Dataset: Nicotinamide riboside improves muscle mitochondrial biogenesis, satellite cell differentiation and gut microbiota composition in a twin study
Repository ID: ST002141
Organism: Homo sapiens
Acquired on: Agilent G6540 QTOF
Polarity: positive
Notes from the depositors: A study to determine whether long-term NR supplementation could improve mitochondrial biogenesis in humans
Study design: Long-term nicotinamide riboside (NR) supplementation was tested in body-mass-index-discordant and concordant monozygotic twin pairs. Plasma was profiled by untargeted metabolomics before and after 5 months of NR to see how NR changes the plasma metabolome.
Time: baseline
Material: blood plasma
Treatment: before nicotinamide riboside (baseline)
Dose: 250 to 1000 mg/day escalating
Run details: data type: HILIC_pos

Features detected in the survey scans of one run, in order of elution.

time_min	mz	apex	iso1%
7.39	385.349	4.0e2	-
7.40	155.081	4.8e2	-
7.40	184.985	4.4e2	-
7.40	90.935	4.1e2	-
7.42	346.010	8.5e2	-
7.42	162.127	4.7e2	-
7.42	229.196	4.1e2	-
7.43	64.016	1.4e3	-
7.43	141.959	1.0e3	-
7.43	513.418	4.8e2	-
7.44	172.956	7.8e2	-
7.44	584.467	4.4e2	-
7.45	336.323	7.5e2	-
7.45	364.341	6.7e2	-
7.46	367.991	5.5e2	-
7.46	395.357	5.4e2	-
7.46	527.158	4.9e2	-
7.46	165.111	4.5e2	-
7.47	276.196	6.7e2	-
7.47	437.344	4.6e2	-
7.47	211.089	4.2e2	-
7.47	453.399	4.2e2	-
7.48	145.075	5.3e2	-
7.50	311.314	5.0e2	-
7.51	112.039	6.0e2	-
7.51	469.393	5.9e2	-
7.52	413.266	5.0e2	-
7.53	225.130	4.6e2	-
7.54	358.368	3.9e2	-
7.55	145.985	6.8e2	-
7.55	378.988	5.4e2	-
7.55	114.055	4.7e2	-
7.55	123.055	4.7e2	-
7.56	357.010	1.2e3	-
7.56	359.008	1.1e3	-
7.57	357.006	1.0e3	-
7.57	425.365	4.7e2	-
7.57	300.203	4.5e2	-
7.57	124.039	4.1e2	-
7.57	229.200	3.9e2	-
7.58	141.006	6.3e2	-
7.59	312.362	5.4e2	-
7.59	112.006	4.5e2	-
7.60	239.016	1.4e3	-
7.60	153.033	1.3e3	-
7.60	223.989	1.1e3	-
7.60	658.509	6.8e2	-
7.60	199.131	6.7e2	-
7.60	311.970	5.7e2	-
7.61	152.037	1.3e3	-
7.61	197.990	7.9e2	-
7.61	265.015	7.5e2	-
7.61	224.991	5.7e2	-
7.61	182.962	5.4e2	-
7.61	322.287	4.6e2	-
7.61	240.018	4.2e2	-
7.62	227.173	5.4e2	-
7.62	111.009	5.1e2	-
7.63	439.383	5.3e2	-
7.63	307.003	4.5e2	-
7.63	325.201	3.9e2	-
7.64	377.325	4.4e2	-
7.65	483.410	6.1e2	-
7.65	571.460	3.8e2	-
7.66	614.485	6.9e2	-
7.66	437.343	5.1e2	-
7.67	223.218	4.9e2	-
7.67	336.324	4.6e2	-
7.68	284.293	8.5e2	-
7.68	227.176	7.0e2	-
7.68	458.018	5.5e2	-
7.69	370.999	1.6e3	-
7.69	372.995	5.7e2	-
7.69	353.014	4.9e2	-
7.69	721.003	4.0e2	-
7.70	203.065	5.7e2	-
7.70	212.146	5.3e2	-
7.70	229.197	4.4e2	-
7.71	112.040	6.0e2	-
7.71	428.337	6.0e2	-
7.72	111.056	6.4e2	-
7.72	251.183	4.1e2	-
7.72	226.179	4.0e2	-
7.72	211.087	3.9e2	-
7.73	152.119	9.5e2	-
7.73	347.016	7.4e2	-
7.73	266.224	5.0e2	-
7.74	130.159	2.0e3	-
7.74	137.069	4.3e2	-
7.75	182.986	1.1e3	-
7.75	141.958	6.3e2	-
7.75	139.050	5.4e2	-
7.76	346.008	4.2e2	-
7.77	114.055	4.1e2	-
7.78	437.342	5.0e2	-
7.78	123.056	4.6e2	-
7.78	162.127	4.0e2	-
7.78	333.300	3.9e2	-
7.79	237.232	6.3e2	-
7.79	199.131	5.8e2	-
7.79	165.112	5.6e2	-
7.79	322.282	5.4e2	-
7.80	239.147	6.2e2	-
7.80	158.963	4.6e2	-
7.80	378.323	4.0e2	-
7.81	413.265	6.3e2	-
7.81	272.233	5.8e2	-
7.81	358.094	5.4e2	-
7.81	213.141	5.0e2	-
7.81	172.956	5.0e2	-
7.81	112.039	4.4e2	-
7.81	157.134	3.9e2	-
7.82	658.511	3.8e2	-
7.83	195.186	5.6e2	-
7.84	103.050	5.0e2	-
7.84	184.985	4.8e2	-
7.85	384.348	1.0e3	-
7.85	664.456	7.9e2	-
7.85	336.323	7.0e2	-
7.85	924.015	5.2e2	-
7.85	340.350	4.7e2	-
7.85	162.127	4.0e2	-
7.86	565.565	6.7e2	-
7.87	225.133	4.9e2	-
7.88	124.039	4.6e2	-
7.88	114.090	4.3e2	-
7.88	393.292	4.0e2	-
7.90	92.933	4.3e2	-
7.91	241.032	2.2e3	-
7.91	311.313	5.5e2	-
7.91	322.286	5.0e2	-
7.91	147.076	4.9e2	-
7.91	157.170	4.6e2	-
7.92	496.421	8.4e2	-
7.92	168.123	6.4e2	-
7.92	316.322	5.0e2	-
7.93	346.007	4.4e2	-
7.94	263.087	2.1e3	-
7.94	366.910	1.5e3	-
7.94	142.939	1.0e3	-
7.94	308.914	8.9e2	-
7.94	234.947	7.7e2	-
7.94	229.198	5.2e2	-
7.94	114.055	5.1e2	-
7.94	308.295	5.0e2	-
7.94	391.343	3.8e2	-
7.95	276.196	1.1e3	-
7.95	350.934	7.6e2	-
7.95	371.865	7.4e2	-
7.95	123.056	6.8e2	-
7.95	235.092	6.6e2	-
7.95	470.882	5.5e2	-
7.95	507.787	4.7e2	-
7.96	387.836	7.7e2	-
7.96	142.097	6.2e2	-
7.96	675.676	6.2e2	58
7.96	364.341	5.5e2	-
7.97	212.143	5.7e2	-
7.97	527.433	5.4e2	-
7.99	436.342	1.6e3	-
7.99	226.179	6.3e2	-
7.99	313.872	5.9e2	-
7.99	239.150	5.0e2	-
7.99	229.197	4.9e2	-
7.99	266.223	4.4e2	-
7.99	139.049	4.1e2	-
8.00	202.997	5.8e2	-
8.02	90.935	5.6e2	-
8.03	226.159	6.3e2	-
8.03	257.221	4.0e2	-
8.05	146.081	6.0e2	-
8.05	59.060	5.4e2	-
8.05	364.340	5.2e2	-
8.05	538.540	4.5e2	-
8.05	358.096	4.4e2	-
8.06	103.050	5.6e2	-
8.06	147.079	4.5e2	-
8.07	141.958	5.9e2	-
8.07	565.569	4.9e2	-
8.07	483.410	4.6e2	-
8.08	384.402	6.8e2	-
8.08	227.177	6.1e2	-
8.08	308.298	5.3e2	-
8.08	377.327	5.2e2	-
8.08	212.146	5.1e2	-
8.08	279.160	4.8e2	-
8.08	325.202	4.3e2	-
8.09	437.347	5.4e2	-
8.09	243.290	4.3e2	-
8.10	111.055	5.7e2	-
8.10	156.111	4.1e2	-
8.11	218.976	1.0e3	-
8.11	284.296	8.9e2	-
8.11	177.955	5.3e2	-
8.11	203.064	4.9e2	-
8.12	193.973	1.0e3	-
8.12	143.117	6.4e2	-
8.12	312.363	6.4e2	-
8.13	307.911	9.2e2	-
8.13	413.267	4.9e2	-
